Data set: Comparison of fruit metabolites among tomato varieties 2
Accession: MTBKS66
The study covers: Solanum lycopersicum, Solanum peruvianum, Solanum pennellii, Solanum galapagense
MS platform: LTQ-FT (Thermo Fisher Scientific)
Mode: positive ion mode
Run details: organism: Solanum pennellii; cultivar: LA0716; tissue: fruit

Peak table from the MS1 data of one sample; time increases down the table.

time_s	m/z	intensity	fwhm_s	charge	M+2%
2540	315.087	1.6e4	23	-	-
2540	568.430	1.6e4	49	-	-
2542	551.426	7.5e4	74	-	-
2542	309.998	2.0e4	21	-	-
2544	266.233	2.7e4	19	-	-
2544	540.604	1.7e4	40	3	-
2548	818.916	1.2e4	38	-	-
2552	540.948	8.0e4	110	-	-
2552	249.206	2.7e4	126	-	-
2552	470.358	1.6e4	21	-	-
2553	377.042	9.6e4	41	-	-
2553	1132.743	1.3e4	15	-	-
2555	717.423	2.5e4	10	-	-
2555	810.436	1.3e4	54	2	-
2559	682.404	3.4e4	24	1	-
2559	359.113	1.5e4	9	-	-
2559	327.272	1.2e4	53	-	-
2559	796.589	1.2e4	49	-	-
2561	379.040	7.8e4	8	-	-
2561	309.998	2.1e4	13	-	-
2563	782.589	1.3e4	33	-	-
2565	541.283	2.7e4	26	-	-
2565	539.617	1.2e4	19	-	-
2566	782.553	2.1e4	41	-	-
2566	673.482	1.5e4	61	-	-
2568	938.575	1.2e5	9	1	-
2568	478.303	4.2e4	11	-	-
2568	359.207	3.4e4	12	-	-
2568	266.233	2.8e4	15	-	-
2568	1070.557	2.7e4	11	-	-
2568	1041.054	1.8e4	7	2	-
2568	836.310	1.6e4	11	-	-
2568	695.451	1.5e4	14	-	-
2568	943.532	1.3e4	11	-	-
2570	443.265	1.6e5	12	1	-
2570	959.502	3.0e4	7	1	-
2570	952.591	2.0e4	11	-	-
2570	838.306	1.6e4	9	-	-
2575	433.281	1.4e4	8	-	-
2577	496.353	1.7e4	19	-	-
2579	496.333	1.0e5	17	1	-
2582	782.542	1.6e4	27	-	-
2585	810.383	1.2e4	15	-	-
2587	939.598	2.1e4	10	-	-
2587	776.521	1.2e4	15	-	-
2589	492.282	1.0e5	11	1	-
2589	236.184	1.0e5	98	-	-
2589	373.221	2.6e4	9	-	-
2589	309.998	2.6e4	12	-	-
2589	836.542	1.2e4	20	-	-
2590	235.182	5.7e4	13	-	-
2590	461.276	2.6e4	11	-	-
2590	308.001	2.5e4	41	-	-
2590	387.202	2.0e4	30	-	-
2590	1083.535	1.5e4	21	-	-
2592	1069.554	5.8e4	29	1	23
2592	295.227	5.3e4	9	-	-
2592	311.655	3.3e4	11	-	-
2592	443.258	2.9e4	11	1	-
2592	1040.555	2.1e4	34	2	-
2592	1142.676	1.8e4	13	-	-
2594	959.504	1.0e5	10	1	-
2594	478.303	8.4e4	12	-	-
2594	952.555	7.9e4	13	1	-
2594	457.245	6.6e4	13	-	-
2594	373.223	5.2e4	13	-	-
2594	943.531	3.5e4	10	-	-
2594	921.548	3.3e4	8	1	-
2594	695.451	2.2e4	15	-	-
2594	716.570	1.7e4	80	-	-
2594	973.482	1.3e4	20	-	-
2594	457.238	1.2e4	10	-	-
2596	952.591	5.5e4	12	1	-
2596	838.307	2.8e4	17	-	-
2596	836.312	2.5e4	13	-	-
2596	1397.865	2.5e4	25	-	-
2607	378.039	5.1e4	152	-	-
2607	937.381	4.7e4	18	1	-
2607	485.313	3.5e4	12	-	-
2607	329.108	2.9e4	12	-	-
2609	1398.870	2.1e4	36	-	-
2609	443.259	2.1e4	18	-	-
2609	706.133	1.3e4	12	-	-
2609	613.502	1.2e4	52	-	-
2609	1141.666	1.2e4	10	-	-
2610	359.208	1.5e4	16	-	-
2610	959.576	1.3e4	38	-	-
2610	775.569	1.2e4	47	-	-
2612	376.034	1.1e5	501	-	-
2612	613.473	7.5e4	31	1	-
2612	457.281	4.3e4	11	-	-
2612	609.293	2.6e4	15	-	-
2612	704.138	1.4e4	7	-	-
2612	1103.710	1.4e4	20	-	-
2614	379.039	9.4e4	17	-	-
2614	1101.702	5.6e4	380	-	-
2614	1118.730	5.0e4	374	-	-
2614	654.513	2.2e4	44	-	-
2614	954.586	1.6e4	25	1	-
2614	1279.212	1.5e4	20	-	-
2616	954.621	1.5e5	47	1	17
2616	295.227	8.8e4	7	-	-
2616	506.298	4.7e4	13	-	-
2616	775.520	3.7e4	45	1	-
2616	309.999	2.8e4	41	-	-
2616	308.001	2.7e4	31	-	-
2616	471.260	1.7e4	11	-	-
2616	975.548	1.4e4	38	-	-
2616	295.223	1.4e4	11	-	-
2618	707.439	5.1e4	11	-	-
2618	937.566	3.1e4	31	-	-
2618	266.233	2.6e4	56	-	-
2618	725.449	2.1e4	9	-	-
2618	835.538	1.6e4	13	-	-
2618	937.618	1.6e4	40	1	-
2620	286.238	3.1e4	6	-	-
2620	937.546	1.5e4	15	-	-
2620	142.098	1.3e4	16	-	-
2620	539.619	1.2e4	15	-	-
2621	327.265	4.8e4	7	-	-
2623	286.238	5.3e4	7	-	-
2623	488.272	2.9e4	17	2	-
2623	775.556	2.0e4	44	-	-
2623	1041.058	1.4e4	9	-	-
2625	601.428	2.3e4	30	-	-
2625	1141.663	1.5e4	9	-	-
2625	836.310	1.1e4	11	-	-
2631	428.267	9.4e4	10	-	-
2631	847.513	3.2e4	12	-	-
2631	373.224	1.9e4	37	-	-
2631	959.503	1.4e4	16	-	-
2632	443.266	1.8e5	15	1	-
2632	938.582	1.2e5	8	1	-
2632	973.522	2.3e4	20	1	-
2634	952.597	1.5e5	11	1	-
2634	513.250	1.5e5	10	1	-
2634	957.551	2.8e4	9	1	-
2634	731.412	2.6e4	9	-	-
2634	387.243	2.3e4	15	-	-
2634	443.259	2.3e4	13	-	-
2634	850.332	1.9e4	9	-	-
2635	497.275	1.0e5	13	-	-
2635	971.566	7.3e4	13	1	22
2635	387.234	5.8e4	9	-	-
2635	899.545	3.5e4	8	-	-
2635	917.557	3.5e4	8	-	-
2635	545.348	3.1e4	16	-	-
2635	494.266	2.1e4	11	-	-
2637	966.615	1.6e5	13	1	16
2637	457.287	1.5e5	13	1	26
2637	1083.579	1.2e5	16	1	14
2637	987.541	7.7e4	13	1	-
2637	506.337	2.6e4	9	-	-
2637	285.134	1.4e4	6	-	-
2638	545.389	2.3e4	9	-	-
2638	725.453	2.2e4	16	-	-
2640	318.663	1.9e4	28	-	-
2640	852.328	1.4e4	11	-	-
2640	742.482	1.3e4	12	-	-
2643	308.001	2.7e4	39	-	-
2645	853.501	5.7e4	25	1	-
2645	1139.661	5.2e4	58	-	-
2645	309.999	1.9e4	20	-	-
2645	888.535	1.7e4	12	-	-
2647	811.422	5.2e4	19	-	-
2647	469.355	3.8e4	22	-	-
2647	609.293	2.7e4	11	-	-
2649	810.921	1.2e5	21	1	-
2649	540.614	6.9e4	17	3	-
2649	1141.660	1.9e4	11	-	-
2649	380.037	1.4e4	52	-	-
2649	745.560	1.2e4	14	-	-
2651	428.265	8.1e4	9	1	-
2651	380.029	3.9e4	11	-	-
2651	610.274	2.5e4	17	-	-
2651	835.539	2.1e4	11	-	-
2651	810.399	1.9e4	14	2	-
2651	784.591	1.8e4	31	-	-
2651	782.552	1.4e4	30	-	-
2651	746.500	1.3e4	11	-	-
2652	379.040	9.4e4	52	-	-
2652	382.030	2.2e4	51	-	-
2652	673.482	1.4e4	25	-	-
2654	1125.692	1.9e4	57	-	-
2654	1083.529	1.7e4	19	-	-
2657	236.184	8.9e4	17	-	-
2657	987.537	8.9e4	12	1	-
2657	971.562	8.6e4	12	1	-
2657	492.310	5.0e4	15	-	-
2657	387.234	3.8e4	10	-	-
2657	513.239	2.2e4	21	-	-
2657	475.298	1.3e4	24	-	-
2659	966.610	1.5e5	13	1	-
2659	513.248	1.3e5	13	1	-
2659	1084.576	8.2e4	15	-	-
2659	497.274	8.0e4	12	1	-
2659	731.409	4.7e4	8	2	-
2659	475.285	3.9e4	12	1	-
2659	494.266	3.0e4	10	2	-
2659	492.325	2.3e4	13	-	-
